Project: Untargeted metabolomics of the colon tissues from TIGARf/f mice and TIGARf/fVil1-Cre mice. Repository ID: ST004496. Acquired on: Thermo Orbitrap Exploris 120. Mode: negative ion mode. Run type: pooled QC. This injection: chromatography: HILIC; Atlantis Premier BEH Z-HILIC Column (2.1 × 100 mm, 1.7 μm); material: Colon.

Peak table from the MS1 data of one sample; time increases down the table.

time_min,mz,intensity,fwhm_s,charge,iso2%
3.05,134.8947,5.3e5,5,-,-
3.05,467.1920,7.9e5,2,1,-
3.05,85.0295,6.8e5,1,-,-
3.06,168.9894,1.4e6,9,-,-
3.06,302.9584,4.8e5,3,-,-
3.06,165.0193,2.9e6,2,1,-
3.06,121.0295,2.8e6,2,1,-
3.06,224.9621,1.6e6,5,-,-
3.06,115.0594,1.2e6,2,-,-
3.06,283.0783,7.3e5,5,1,-
3.06,101.0244,5.6e5,2,-,-
3.06,196.0591,4.9e5,2,-,-
3.06,116.9285,4.2e5,8,-,-
3.07,129.0194,3.5e6,1,-,-
3.07,253.1170,4.0e5,4,-,-
3.07,117.0751,1.7e6,3,-,-
3.08,168.9894,1.4e6,2,-,-
3.08,495.1699,4.6e6,4,1,9
3.08,468.1509,1.9e6,4,1,40
3.08,85.0295,1.5e6,2,-,-
3.08,101.0244,8.0e5,2,-,-
3.08,142.9986,7.6e5,3,-,-
3.08,165.0339,6.5e5,1,-,-
3.08,183.0663,2.4e6,2,1,-
3.08,146.9660,1.8e6,6,-,-
3.09,129.0194,3.7e6,4,-,-
3.09,141.0170,1.5e6,3,-,-
3.09,191.0197,5.1e5,8,-,-
3.09,85.0295,1.4e6,3,-,-
3.09,384.9710,1.1e6,47,-,-
3.09,142.9986,9.6e5,1,-,-
3.10,141.0169,1.4e6,1,-,-
3.10,181.0718,1.2e6,2,-,-
3.10,134.8947,6.6e5,3,-,-
3.10,196.0591,9.3e5,2,-,-
3.10,251.1013,6.8e5,4,1,-
3.10,514.6730,5.9e5,9,-,-
3.10,201.1132,5.3e5,2,1,-
3.10,254.0154,4.0e5,7,-,-
3.11,146.9660,2.0e6,3,-,-
3.11,171.0663,1.4e6,3,-,-
3.11,99.0088,7.9e5,3,-,-
3.11,103.0401,4.0e6,1,-,-
3.11,190.0438,7.6e5,1,-,-
3.11,191.0197,6.4e5,1,-,-
3.12,127.0765,5.9e5,2,1,-
3.12,126.0197,5.1e5,8,-,-
3.12,302.0730,4.1e5,5,1,-
3.12,196.0591,9.6e5,3,1,-
3.12,116.9286,5.6e5,6,-,-
3.12,181.0717,2.2e6,2,-,-
3.12,130.0874,8.9e5,2,-,-
3.12,250.0115,4.0e5,5,-,-
3.13,162.0560,2.7e6,1,-,-
3.14,501.6651,4.8e5,10,2,-
3.14,173.0091,1.7e6,7,-,-
3.14,525.6650,4.1e5,7,-,-
3.15,146.9660,1.4e6,2,-,-
3.15,160.0404,1.1e6,5,-,-
3.15,328.0453,9.2e5,3,1,-
3.15,130.0874,9.0e5,2,-,-
3.15,161.0091,4.6e5,4,-,-
3.16,116.0717,4.4e6,2,-,-
3.16,168.9893,1.7e6,5,-,-
3.16,99.0088,1.2e6,2,-,-
3.16,188.0353,4.1e5,6,-,-
3.17,142.9986,1.6e6,5,-,-
3.17,92.9280,1.3e6,2,-,-
3.17,195.8108,1.1e6,1,-,-
3.17,103.0401,9.1e5,6,-,-
3.17,71.0138,7.3e5,7,-,-
3.17,119.9470,6.6e5,4,-,-
3.17,132.9002,6.0e5,2,-,-
3.17,83.0251,6.0e5,2,-,-
3.17,208.9858,4.6e5,4,-,-
3.17,116.0717,4.3e6,2,-,-
3.17,87.0087,1.2e6,2,-,-
3.17,80.9652,1.1e6,1,-,-
3.18,191.0197,1.8e6,2,-,-
3.18,153.8686,1.2e6,3,-,-
3.18,101.0244,7.5e5,5,-,-
3.18,155.8656,6.9e5,3,-,-
3.18,112.9880,5.6e5,2,-,-
3.19,99.0088,3.3e6,2,-,-
3.19,160.8419,2.2e6,1,-,-
3.19,199.8050,1.7e6,6,-,-
3.19,161.0092,1.2e6,6,-,-
3.19,217.0031,5.3e5,4,-,-
3.19,214.9964,4.6e5,6,-,-
3.20,136.8917,4.3e6,4,-,-
3.20,173.0091,3.6e6,5,1,-
3.20,288.1201,3.3e6,4,1,-
3.20,197.8079,3.2e6,6,-,-
3.20,195.8108,2.4e6,6,-,-
3.20,170.0458,2.3e6,1,1,-
3.20,187.0419,1.8e6,4,-,-
3.20,112.9881,9.8e5,3,-,-
3.20,126.9050,7.5e5,3,-,-
3.20,115.0037,4.6e5,8,-,-
3.20,233.0652,4.0e5,8,-,-
3.21,370.1397,4.7e6,3,1,51
3.21,191.0197,3.1e6,6,-,-
3.21,381.0841,2.1e6,3,1,-
3.21,85.0295,1.7e6,3,1,-
3.21,113.0245,1.6e6,7,-,-
3.21,175.0248,1.4e6,3,-,-
3.21,304.1210,1.4e6,3,1,-
3.21,380.0877,6.4e5,3,-,-
3.21,428.1453,5.1e5,4,-,-
3.21,229.1445,4.8e5,4,-,-
3.21,289.0373,4.7e5,5,-,-
3.21,201.8020,4.7e5,5,-,-
3.21,170.0458,4.0e6,1,1,-
3.21,162.8391,3.8e6,3,-,-
3.21,278.0929,3.8e6,4,-,-
3.21,94.9251,2.3e6,2,-,-
3.21,149.0455,1.9e6,2,-,-
3.21,429.1417,1.7e6,4,1,-
3.21,399.1310,6.3e5,3,-,-
3.21,540.1738,6.2e5,3,1,-
3.21,395.1181,5.8e5,3,-,-
3.21,337.0391,4.6e5,4,-,-
3.21,303.1247,4.3e5,3,-,-
3.22,116.0717,3.3e6,5,-,-
3.22,142.9986,2.8e6,8,-,-
3.22,256.0594,2.7e6,3,1,25
3.22,71.0138,2.4e6,3,-,-
3.22,258.1095,1.7e6,4,-,-
3.22,223.0279,1.6e6,5,-,-
3.22,161.0455,1.4e6,2,-,-
3.22,462.0921,1.3e6,2,1,-
3.22,88.0404,1.2e6,9,-,-
3.22,130.0874,1.1e6,25,-,-
3.22,474.1137,8.0e5,7,-,-
3.22,296.0081,6.6e5,3,-,-
3.22,170.8333,5.9e5,4,-,-
3.22,192.0333,5.3e5,2,-,-
3.22,293.1760,4.9e5,5,-,-
3.22,172.0616,4.5e5,3,-,-
3.22,295.0258,4.3e5,2,-,-
3.22,404.1140,4.0e5,8,-,-
3.22,99.0088,4.6e6,3,-,-
3.22,101.0244,3.7e6,7,-,-
3.22,301.0565,2.9e6,4,1,-
3.22,369.1205,2.7e6,5,1,-
3.22,283.1412,2.7e6,6,-,-
3.22,332.0988,2.5e6,3,1,24
3.22,201.1132,2.0e6,3,1,-
3.22,245.1143,1.9e6,3,1,-
3.22,238.0253,1.7e6,6,1,39
3.22,309.0999,1.6e6,4,-,-
3.22,147.0299,1.5e6,5,-,-
3.22,402.1168,1.3e6,5,-,-
3.22,262.0932,1.3e6,3,-,-
3.22,111.0088,1.2e6,7,-,-
3.22,242.9270,1.1e6,4,-,-
3.22,309.0814,1.0e6,9,-,-
3.22,294.9934,9.7e5,5,-,-
3.22,122.9758,9.5e5,6,-,-
3.22,247.0936,9.4e5,3,-,-
3.22,208.9859,9.1e5,4,-,-
3.22,379.1049,8.9e5,2,-,-
3.22,244.9240,8.2e5,4,-,-
3.22,100.0404,8.2e5,2,-,-
3.22,83.0138,7.7e5,6,-,-
3.22,126.9050,7.6e5,3,-,-
3.22,241.9291,6.9e5,2,-,-
3.22,327.0925,6.3e5,3,-,-
3.22,97.0044,5.9e5,4,-,-
3.22,226.0124,4.9e5,4,-,-
3.22,349.0578,4.7e5,5,-,-
3.22,205.0174,4.5e5,4,-,-
3.22,337.0949,4.5e5,7,-,-
3.22,379.1219,4.1e5,6,-,-
3.22,272.0542,4.0e5,6,-,-
3.22,324.0726,4.0e5,4,-,-
3.23,202.0788,4.1e6,8,-,-
3.23,119.0350,3.3e6,7,-,-
3.23,174.0170,2.8e6,3,-,-
3.23,360.0709,2.1e6,4,1,-
3.23,144.0303,2.0e6,7,-,-
3.23,475.1099,1.9e6,3,-,-
3.23,209.0666,1.7e6,2,-,-
3.23,163.0612,1.5e6,7,-,-
3.23,222.9926,1.1e6,3,-,-
3.23,201.0710,9.5e5,5,-,-
3.23,277.0736,9.2e5,4,-,-
3.23,368.1242,8.0e5,5,-,-
3.23,315.1563,7.6e5,4,-,-
3.23,98.0611,7.3e5,4,-,-
3.23,194.9058,7.2e5,5,-,-
3.23,298.0812,6.4e5,5,-,-
3.23,274.1120,5.9e5,1,-,-
3.23,206.0491,5.3e5,4,-,-
3.23,152.8837,4.7e5,5,-,-
3.23,313.0565,4.5e5,3,-,-
3.23,190.0721,4.5e5,4,-,-
3.23,243.9259,4.4e5,2,-,-
3.23,150.8867,4.3e5,4,-,-
3.23,148.0405,4.2e5,6,-,-
3.23,160.8420,4.1e6,4,-,-
3.23,245.0434,2.3e6,6,-,-
3.23,140.0102,2.2e6,4,-,-
3.23,184.0000,1.6e6,3,-,-
3.23,293.0142,1.1e6,3,-,-
3.23,247.0404,8.3e5,6,-,-
3.23,253.0500,7.4e5,3,-,-
3.23,174.0772,7.3e5,3,-,-
3.23,133.0507,6.4e5,3,-,-
3.23,483.0958,5.5e5,5,-,-
3.23,138.0231,5.5e5,4,-,-
3.23,186.0884,5.3e5,2,-,-
3.23,79.9573,5.1e5,4,-,-
3.23,225.0517,4.6e5,4,-,-
3.23,292.0178,4.1e5,2,-,-
3.23,203.0142,3.9e5,2,-,-
3.24,201.0171,1.1e6,4,-,-
3.24,179.0561,9.9e5,5,-,-
3.24,138.9238,7.6e5,7,-,-
3.24,132.0667,4.2e5,2,-,-
3.24,218.1034,3.7e6,7,1,-
3.24,199.0724,3.2e6,3,1,-
3.24,203.0866,2.2e6,8,-,-
3.24,187.0724,2.1e6,3,-,-
3.24,266.0385,1.0e6,11,-,-
3.24,192.0336,4.8e5,2,-,-
3.24,225.0881,4.0e5,5,-,-
3.25,173.0091,2.8e6,1,1,-
3.25,173.0932,2.0e6,3,-,-
3.25,197.0316,1.6e6,3,-,-
3.25,82.9610,1.2e6,7,-,-
3.25,267.0735,8.3e5,9,-,-
3.25,136.8631,7.1e5,2,-,-
3.25,208.9346,6.9e5,4,-,-
3.25,289.0696,5.9e5,6,-,-
3.25,287.0496,5.7e5,8,-,-
3.25,270.1096,5.7e5,5,-,-
3.25,127.0230,5.0e5,6,-,-
3.25,321.0037,4.6e5,4,-,-
3.25,155.0826,4.1e5,3,-,-
3.25,308.0776,3.9e6,7,-,-
3.25,310.9346,2.7e6,6,-,-
3.25,160.0615,1.2e6,7,-,-
3.25,301.0407,8.4e5,6,-,-
3.25,248.0599,8.0e5,3,-,-
3.25,411.1089,7.4e5,4,-,-
3.25,467.1921,5.7e5,6,1,-
3.25,74.9619,5.4e5,7,-,-
3.25,188.0612,4.3e5,7,-,-
3.25,330.9191,4.1e5,4,-,-
3.26,308.9376,4.0e6,6,-,-
3.26,283.0298,1.3e6,5,-,-
3.26,319.0065,1.0e6,5,-,-
3.26,258.9210,8.8e5,5,-,-
3.26,363.0222,8.8e5,7,-,-
3.26,197.9580,8.0e5,7,-,-
3.26,223.0087,6.4e5,4,-,-
3.26,112.9879,5.8e5,1,-,-
3.26,389.0187,5.5e5,6,-,-
3.26,124.0153,5.4e5,3,-,-
3.26,221.0529,5.2e5,5,-,-
3.26,317.0645,4.0e5,7,-,-
3.26,166.8350,3.5e6,19,-,-
3.26,166.8366,2.8e6,19,-,-
3.26,168.8320,2.2e6,19,1,17
3.26,203.1037,6.7e5,4,-,-
3.26,241.0013,6.7e5,4,-,-
3.26,312.9317,6.0e5,6,-,-
3.26,277.9314,6.0e5,2,-,-
3.26,292.0350,5.1e5,6,-,-
3.26,169.0618,4.6e5,4,-,-
3.26,160.8424,2.7e6,1,-,-
3.27,132.8679,2.7e6,3,-,-
3.27,312.9084,6.9e5,7,1,-
3.27,404.1324,6.6e5,7,-,-
3.27,205.0652,4.0e5,4,-,-
3.27,481.2077,4.2e6,5,1,-
3.27,206.0718,3.0e6,9,-,-
3.27,249.0243,1.8e6,7,-,-
3.27,370.1311,1.3e6,4,-,-
3.27,307.9398,1.1e6,4,-,-
3.27,286.0447,1.1e6,8,-,-
3.27,309.9361,7.3e5,4,-,-
3.27,275.9353,6.8e5,7,-,-
3.27,293.0314,6.3e5,7,-,-
3.27,311.0419,5.3e5,7,-,-
3.27,309.9412,4.6e5,5,-,-
3.27,172.9579,4.1e5,5,-,-
3.27,370.0118,4.1e5,7,-,-
3.28,337.0444,4.2e6,4,1,-
3.28,276.9316,2.5e6,7,-,-
3.28,237.0881,1.2e6,4,-,-
3.28,203.0822,6.5e5,8,-,-
3.28,345.1774,5.6e5,5,-,-
3.28,119.0503,5.4e5,5,-,-
3.28,164.0717,4.9e5,18,-,-
3.28,144.8697,4.8e5,14,-,-
3.28,311.9326,4.1e5,4,-,-
3.29,267.0349,3.7e6,12,-,-
3.29,198.9543,3.2e6,8,-,-
3.29,146.0459,2.5e6,1,-,-
3.29,163.0401,1.5e6,5,1,-
3.29,189.0576,1.5e6,7,-,-
3.29,371.0080,8.3e5,6,-,-
3.29,255.1350,8.0e5,4,-,-
3.29,82.9541,7.2e5,12,-,-
3.29,312.9993,5.6e5,3,-,-
3.29,136.0074,4.9e5,5,-,-
3.29,265.0737,3.4e6,3,-,-
3.29,264.0773,9.3e5,3,-,-
3.29,208.0715,9.2e5,7,-,-
3.29,287.0423,8.5e5,7,-,-
3.29,278.0544,6.5e5,2,-,-
3.29,170.0459,6.3e5,3,-,-
3.29,154.9474,6.0e5,6,-,-
3.29,364.0451,5.1e5,2,-,-
3.29,463.1222,4.9e5,5,-,-
3.29,248.0280,4.8e5,7,-,-
3.29,377.0851,4.0e5,4,-,-
3.30,243.1350,5.1e5,9,-,-
3.30,102.0197,5.3e5,5,-,-
3.31,87.0087,3.4e6,2,-,-
3.31,204.0877,1.5e6,3,1,-
3.31,191.0197,1.4e6,2,-,-
3.31,173.0263,5.4e5,4,-,-
3.31,158.0459,4.8e5,3,-,-
3.31,199.9540,4.3e5,7,-,-
3.31,134.8649,2.9e6,5,-,-
3.31,194.0492,1.9e6,3,1,-
3.31,135.0313,6.8e5,3,-,-
3.31,74.0247,3.0e6,2,-,-
3.31,156.9123,1.0e6,5,-,-
3.31,146.8668,5.2e5,11,-,-
3.32,206.0459,2.2e6,2,-,-
3.32,136.8633,1.5e6,9,-,-
3.32,204.0877,1.4e6,6,1,-
3.32,98.0248,8.6e5,4,-,-
3.32,84.0455,5.4e5,3,-,-
3.32,176.0564,4.3e5,5,-,-
3.32,112.9225,2.3e6,5,-,-
3.33,116.0354,3.6e6,2,-,-
3.33,74.0248,2.6e6,2,-,-
3.33,114.0561,2.4e6,2,-,-
3.33,104.0353,5.5e5,3,-,-
3.34,180.0666,2.6e6,2,-,-
3.34,135.0313,1.0e6,2,1,-
3.35,112.9225,2.2e6,2,-,-
3.36,135.0312,1.1e6,2,1,-
3.36,132.8679,3.6e6,3,-,-
3.36,114.0561,2.8e6,13,-,-
3.37,217.0429,5.3e5,3,-,-
3.37,163.0612,1.9e6,4,-,-
3.37,303.2330,6.6e5,24,-,-
3.37,209.0666,5.3e5,3,-,-
3.38,182.0751,2.0e6,6,-,-
3.38,99.0088,1.9e6,5,-,-
3.38,217.0417,6.1e5,4,-,-
3.38,103.0401,1.3e6,12,-,-
3.39,360.0709,1.2e6,5,-,-
3.39,114.9207,1.1e6,21,-,-
3.39,279.2330,8.2e5,26,-,-
3.39,136.8917,3.9e6,4,-,-
3.40,173.0567,1.5e6,1,-,-
3.40,277.0677,8.6e5,7,-,-
3.40,99.0088,1.8e6,1,-,-
3.40,163.0612,1.4e6,3,-,-
3.40,156.9123,1.3e6,8,-,-
3.40,244.0939,8.5e5,4,-,-
3.40,209.0667,7.1e5,6,-,-
3.42,136.8920,2.9e6,2,-,-
3.42,132.8679,2.9e6,4,-,-
3.42,96.9221,1.2e6,21,-,-
3.43,160.8423,2.4e6,1,-,-
3.43,386.1200,8.1e5,4,-,-
3.43,258.9210,5.1e5,6,-,-
3.43,282.0335,4.9e5,4,-,-
3.43,196.0285,4.0e5,4,-,-
3.43,221.0667,2.9e6,4,1,-
3.43,283.0298,2.1e6,4,-,-
3.43,312.9083,5.2e5,7,-,-
3.44,319.0066,1.4e6,4,1,43
3.44,116.0353,1.4e6,2,-,-
3.44,223.0087,8.5e5,4,-,-
3.44,265.0193,3.9e5,4,-,-
3.44,99.0088,2.0e6,2,-,-
3.44,289.0696,6.5e5,5,-,-
3.45,160.8420,3.1e6,2,-,-
3.45,277.0736,8.8e5,3,-,-
3.45,337.0949,4.7e5,4,-,-
3.45,218.0332,4.1e5,5,-,-
3.45,322.1144,2.3e6,5,1,-
3.45,283.1412,2.0e6,3,1,-
3.45,167.0131,1.4e6,1,-,-
3.45,221.0529,4.4e5,5,-,-
3.45,379.0271,4.1e5,3,-,-
3.45,126.0197,2.8e6,6,-,-
3.45,99.0088,2.8e6,4,1,-
3.45,82.0298,2.3e6,6,-,-
3.45,87.0087,2.0e6,6,-,-
3.45,191.0197,1.9e6,11,-,-
